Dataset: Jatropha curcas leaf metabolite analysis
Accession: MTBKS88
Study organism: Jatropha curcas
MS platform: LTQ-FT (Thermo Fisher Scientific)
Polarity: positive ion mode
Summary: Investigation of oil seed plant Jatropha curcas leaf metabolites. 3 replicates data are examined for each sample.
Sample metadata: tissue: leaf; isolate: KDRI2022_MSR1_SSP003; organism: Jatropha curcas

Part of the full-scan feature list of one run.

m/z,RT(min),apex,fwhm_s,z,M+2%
540.612,28.95,1.2e4,20,-,-
405.196,28.95,5.1e3,31,2,-
405.459,28.95,4.8e3,20,-,-
562.342,28.95,4.4e3,66,-,-
565.155,28.95,2.8e3,11,-,-
381.036,28.98,1.0e4,17,-,-
470.357,28.98,7.6e3,39,-,-
405.208,28.98,6.4e3,20,2,-
382.029,28.98,5.4e3,30,-,-
1124.728,28.98,2.7e3,33,-,-
534.212,29.00,6.6e3,28,-,-
305.137,29.00,3.8e3,6,-,-
570.316,29.03,3.2e3,16,-,-
305.136,29.05,6.6e3,38,-,-
405.447,29.05,4.8e3,9,-,-
235.174,29.05,2.9e3,9,-,-
405.208,29.08,6.2e3,8,-,-
236.185,29.11,9.3e3,8,-,-
347.168,29.11,4.0e3,10,-,-
271.189,29.13,1.1e4,5,-,-
541.282,29.13,5.0e3,25,-,-
492.339,29.13,2.9e3,8,-,-
266.233,29.16,4.0e3,18,-,-
304.635,29.19,7.4e3,13,-,-
832.900,29.19,3.4e3,14,-,-
608.775,29.19,2.9e3,42,-,-
304.641,29.21,9.9e3,40,-,-
470.357,29.21,8.3e3,71,-,-
631.263,29.21,6.6e3,89,1,-
610.212,29.21,6.5e3,27,-,-
817.973,29.21,3.0e3,19,-,-
377.046,29.21,2.8e3,13,-,-
810.342,29.21,2.6e3,32,-,-
271.188,29.24,2.0e4,9,-,-
304.634,29.24,9.3e3,30,-,-
822.410,29.24,6.6e3,29,-,-
249.206,29.24,6.5e3,17,-,-
405.208,29.24,6.4e3,8,-,-
405.196,29.24,5.8e3,13,-,-
405.459,29.24,5.5e3,27,-,-
540.947,29.27,1.2e4,63,-,-
821.362,29.27,3.1e3,63,-,-
539.596,29.29,3.3e3,13,-,-
843.440,29.29,2.9e3,33,-,-
649.268,29.32,1.1e4,9,1,-
644.313,29.32,7.6e3,13,-,-
551.352,29.32,3.8e3,39,2,-
382.029,29.35,6.1e3,13,-,-
608.274,29.35,3.9e3,22,-,-
815.993,29.37,7.6e3,89,-,-
309.004,29.37,6.4e3,22,-,-
405.208,29.37,5.6e3,8,-,-
272.191,29.40,3.8e3,38,-,-
296.971,29.40,2.9e3,17,-,-
382.029,29.43,5.7e3,13,-,-
405.196,29.43,5.4e3,17,-,-
266.233,29.43,4.6e3,14,-,-
812.992,29.45,8.4e3,86,-,-
491.336,29.45,8.3e3,49,-,-
305.136,29.45,6.4e3,22,-,-
405.208,29.45,6.3e3,15,2,-
405.447,29.45,5.1e3,24,-,-
812.977,29.45,3.5e3,55,-,-
271.189,29.48,1.6e4,8,-,-
814.973,29.56,6.0e3,70,1,-
359.746,29.56,3.6e3,8,-,-
1101.616,29.56,2.9e3,78,-,-
612.290,29.58,4.1e3,25,-,-
625.266,29.58,2.9e3,57,-,-
312.998,29.61,2.9e3,27,-,-
562.320,29.61,2.7e3,52,-,-
269.813,29.61,2.7e3,9,-,-
822.911,29.66,3.2e3,31,-,-
405.196,29.68,4.6e3,8,-,-
609.304,29.68,4.3e3,11,-,-
540.613,29.71,1.4e4,95,3,-
818.915,29.71,4.3e3,12,-,-
821.391,29.71,4.0e3,42,-,-
832.398,29.71,3.8e3,9,-,-
611.263,29.71,3.6e3,52,-,-
308.004,29.71,3.3e3,13,-,-
304.641,29.74,1.1e4,23,-,-
570.325,29.74,9.9e3,16,2,-
553.930,29.74,8.5e3,20,-,-
415.449,29.74,7.5e3,9,-,-
415.198,29.74,6.6e3,19,-,-
266.233,29.74,5.5e3,14,-,-
1120.730,29.74,5.0e3,61,-,-
405.447,29.74,4.7e3,17,-,-
203.097,29.74,4.1e3,8,-,-
608.267,29.74,3.7e3,25,-,-
540.593,29.74,2.8e3,65,-,-
270.133,29.74,2.7e3,13,-,-
311.001,29.76,5.9e3,14,-,-
405.459,29.76,5.8e3,19,-,-
742.699,29.76,3.7e3,13,-,-
818.984,29.79,1.1e4,89,-,-
579.171,29.81,6.2e3,11,-,-
305.144,29.81,4.8e3,8,-,-
405.447,29.84,3.3e3,6,-,-
229.141,29.84,2.8e3,16,-,-
491.336,29.89,8.6e3,41,-,-
415.198,29.89,7.8e3,17,-,-
405.208,29.89,7.5e3,25,2,-
819.987,29.89,6.1e3,27,-,-
635.297,29.89,4.1e3,72,-,-
641.271,29.89,3.8e3,37,-,-
816.970,29.92,6.7e3,83,1,89
1123.648,29.94,1.3e4,142,1,31
376.022,29.94,3.2e3,26,-,-
607.241,29.94,3.1e3,59,-,-
844.459,29.94,3.1e3,29,-,-
380.022,29.97,1.5e4,105,-,-
311.995,29.97,1.5e4,23,-,-
304.641,29.97,1.3e4,19,-,-
811.905,29.97,8.1e3,8,-,-
309.004,29.97,6.9e3,11,-,-
208.039,29.97,6.5e3,44,-,-
382.029,29.97,5.8e3,12,1,-
562.342,29.97,4.9e3,24,-,-
553.590,29.97,4.9e3,9,-,-
811.876,29.97,4.8e3,29,-,-
469.339,29.97,4.0e3,37,-,-
1125.603,29.97,4.0e3,89,-,-
359.747,29.97,3.9e3,13,-,-
1118.640,29.97,3.9e3,11,-,-
1118.694,29.97,3.4e3,23,-,-
625.267,29.97,2.9e3,16,-,-
249.206,29.99,7.6e3,59,-,-
359.752,30.02,3.7e3,54,-,-
405.447,30.05,4.5e3,32,-,-
818.939,30.05,3.7e3,79,1,-
812.948,30.05,2.8e3,27,-,-
540.947,30.07,1.3e4,45,3,-
304.634,30.07,9.3e3,29,2,-
612.209,30.07,8.1e3,11,-,-
1126.688,30.07,7.7e3,64,-,-
810.439,30.07,6.6e3,18,1,-
610.212,30.07,6.5e3,26,1,-
311.001,30.07,6.1e3,17,-,-
843.456,30.07,5.9e3,18,-,-
405.197,30.07,5.4e3,8,-,-
266.233,30.07,5.4e3,28,-,-
1123.725,30.07,5.0e3,13,-,-
816.942,30.07,4.8e3,92,-,-
609.305,30.07,4.1e3,20,-,-
612.290,30.07,3.7e3,23,-,-
609.237,30.07,3.2e3,16,-,-
552.223,30.10,2.1e4,12,1,-
814.945,30.10,4.9e3,94,-,-
552.202,30.10,2.8e3,10,-,-
271.188,30.13,1.9e4,29,1,-
208.039,30.13,7.4e3,35,-,-
405.459,30.13,5.6e3,21,-,-
820.980,30.13,4.7e3,68,-,-
309.004,30.17,6.7e3,56,-,-
359.731,30.17,3.1e3,12,-,-
697.290,30.19,2.8e3,17,-,-
614.207,30.19,2.7e3,17,-,-
304.641,30.22,1.0e4,25,-,-
821.893,30.22,4.1e3,12,-,-
818.968,30.22,4.0e3,18,-,-
491.287,30.22,3.6e3,12,-,-
692.334,30.22,2.9e3,18,-,-
553.931,30.25,6.1e3,26,-,-
229.141,30.27,2.7e3,26,-,-
633.143,30.30,4.1e3,8,-,-
611.161,30.32,6.6e3,9,-,-
341.117,30.35,1.1e4,5,-,-
743.033,30.38,3.9e3,29,-,-
611.137,30.38,3.6e3,11,-,-
665.252,30.40,1.4e4,11,-,-
665.233,30.40,1.4e4,9,1,15
589.155,30.40,8.8e3,9,-,-
727.234,30.40,8.4e3,8,-,-
660.278,30.40,7.7e3,9,-,-
332.632,30.40,6.0e3,9,-,-
608.267,30.40,4.9e3,8,-,-
463.218,30.40,4.6e3,6,-,-
332.624,30.40,4.3e3,9,-,-
405.458,30.40,4.2e3,14,-,-
625.244,30.40,4.0e3,14,-,-
821.391,30.40,3.4e3,9,-,-
733.251,30.40,2.9e3,8,-,-
613.213,30.40,2.6e3,26,-,-
607.258,30.43,5.2e3,13,-,-
606.182,30.43,5.2e3,9,-,-
661.300,30.43,3.4e3,9,-,-
822.910,30.43,3.0e3,17,-,-
625.263,30.45,4.3e3,14,-,-
341.110,30.45,3.5e3,9,-,-
405.208,30.48,5.5e3,20,2,-
272.191,30.48,4.2e3,17,-,-
665.278,30.48,3.6e3,9,-,-
552.202,30.51,7.7e3,12,-,-
249.206,30.51,7.0e3,24,-,-
405.459,30.51,6.0e3,12,-,-
405.447,30.51,4.2e3,12,-,-
608.386,30.51,4.1e3,9,-,-
203.097,30.51,3.2e3,9,-,-
